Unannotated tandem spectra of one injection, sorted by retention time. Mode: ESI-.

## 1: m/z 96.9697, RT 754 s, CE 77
78.959:100 96.970:44

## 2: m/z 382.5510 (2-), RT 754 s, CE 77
94.323:18 96.970:27 134.048:100 158.534:17 158.925:38 309.529:17 339.080:26

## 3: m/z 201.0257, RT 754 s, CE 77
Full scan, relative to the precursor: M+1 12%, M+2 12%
55.050:6 59.014:100 61.891:6 157.036:7

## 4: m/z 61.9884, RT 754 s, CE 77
45.994:7 61.988:100

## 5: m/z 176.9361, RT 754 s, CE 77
78.959:100 158.926:14 176.936:8

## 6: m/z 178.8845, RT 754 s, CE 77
78.959:100 96.970:11 120.058:1 178.884:20

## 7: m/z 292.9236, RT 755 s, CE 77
78.959:89 96.963:17 96.970:100 176.937:15 194.949:14 202.984:13 220.148:47 221.155:77 236.107:45 266.765:12

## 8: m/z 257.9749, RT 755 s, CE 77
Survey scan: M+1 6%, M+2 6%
68.125:62 71.289:58 83.985:72 93.783:60 100.041:100 164.302:57 245.642:70

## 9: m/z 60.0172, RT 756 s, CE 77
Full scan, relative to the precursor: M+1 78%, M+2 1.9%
60.017:100

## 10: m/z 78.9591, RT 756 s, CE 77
62.964:2 78.959:100

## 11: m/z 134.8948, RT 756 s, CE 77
92.955:2 99.926:16 134.895:100

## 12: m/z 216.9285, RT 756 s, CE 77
59.014:92 78.959:100 96.970:92 105.982:5 168.069:5 174.993:23

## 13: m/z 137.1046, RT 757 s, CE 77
80.965:18 99.926:29 111.091:12 137.105:100

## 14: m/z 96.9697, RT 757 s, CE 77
78.959:100 96.970:45

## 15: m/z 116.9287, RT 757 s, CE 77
73.030:87 99.926:34 116.929:100

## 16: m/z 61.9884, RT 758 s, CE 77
45.994:7 61.988:100

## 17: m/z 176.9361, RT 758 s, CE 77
45.970:2 78.959:100 158.926:16 176.937:7

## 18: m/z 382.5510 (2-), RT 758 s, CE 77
80.983:37 134.048:100 170.352:42 263.648:43 274.088:32 295.034:41

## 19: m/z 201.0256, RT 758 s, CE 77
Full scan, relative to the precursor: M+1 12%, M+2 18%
47.265:6 51.690:6 59.014:100 74.646:6 116.566:5 117.331:5 119.620:6 157.037:5

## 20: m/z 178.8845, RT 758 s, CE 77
78.959:100 96.970:16 116.027:2 178.884:17

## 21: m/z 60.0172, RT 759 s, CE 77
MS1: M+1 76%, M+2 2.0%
59.014:1 60.017:100

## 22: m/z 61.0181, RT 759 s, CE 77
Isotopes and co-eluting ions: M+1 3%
61.018:100

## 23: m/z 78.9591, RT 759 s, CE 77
62.964:1 78.959:100

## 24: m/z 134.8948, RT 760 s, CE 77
99.926:17 100.917:2 134.895:100

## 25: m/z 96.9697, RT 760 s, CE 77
78.959:100 96.970:43

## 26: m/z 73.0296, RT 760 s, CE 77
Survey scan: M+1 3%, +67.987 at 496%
43.096:5 73.030:100

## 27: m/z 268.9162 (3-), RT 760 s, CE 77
154.519:29 178.885:100 196.895:86 216.107:26 395.454:27 399.349:30 432.622:28 594.574:32

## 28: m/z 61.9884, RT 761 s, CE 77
45.994:7 61.988:100

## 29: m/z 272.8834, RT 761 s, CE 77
99.926:36 116.929:100 169.030:4 236.863:5 254.871:5 272.886:6

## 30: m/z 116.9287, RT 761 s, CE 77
73.030:69 99.009:9 99.926:34 116.929:100

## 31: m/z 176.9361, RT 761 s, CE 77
45.150:5 49.128:5 50.237:5 78.959:100 88.412:5 146.459:5 158.926:11 172.320:6 176.936:7

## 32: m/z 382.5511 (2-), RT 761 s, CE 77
97.724:35 119.316:35 120.171:37 134.047:100 154.475:32 178.806:33 339.074:41 536.648:39 651.119:42

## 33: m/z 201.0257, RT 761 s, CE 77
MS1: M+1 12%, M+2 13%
49.956:5 59.014:100 93.035:6 97.933:4 201.026:5

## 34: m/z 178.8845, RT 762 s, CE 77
65.634:4 78.632:4 78.959:100 94.159:4 96.970:26 178.885:18

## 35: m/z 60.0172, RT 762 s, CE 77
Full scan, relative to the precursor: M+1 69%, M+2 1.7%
60.017:100

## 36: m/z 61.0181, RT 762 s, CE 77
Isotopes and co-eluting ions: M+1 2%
61.018:100

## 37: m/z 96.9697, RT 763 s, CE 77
78.959:100 96.970:44

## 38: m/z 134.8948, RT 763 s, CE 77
54.023:2 99.926:16 134.895:100

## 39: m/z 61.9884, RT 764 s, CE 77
45.994:7 61.988:100

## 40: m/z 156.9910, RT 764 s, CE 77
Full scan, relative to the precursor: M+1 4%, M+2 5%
44.779:8 53.260:8 56.455:7 59.014:100 67.356:8 69.115:8 89.243:7 110.136:8 131.232:9 151.478:8

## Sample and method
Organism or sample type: Escherichia coli
Mass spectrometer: Thermo Orbitrap Exploris 240
Time: 0 h
Material: bacterial cell pellet
Strain: clinical isolate
Dose: 4x MIC
Dataset: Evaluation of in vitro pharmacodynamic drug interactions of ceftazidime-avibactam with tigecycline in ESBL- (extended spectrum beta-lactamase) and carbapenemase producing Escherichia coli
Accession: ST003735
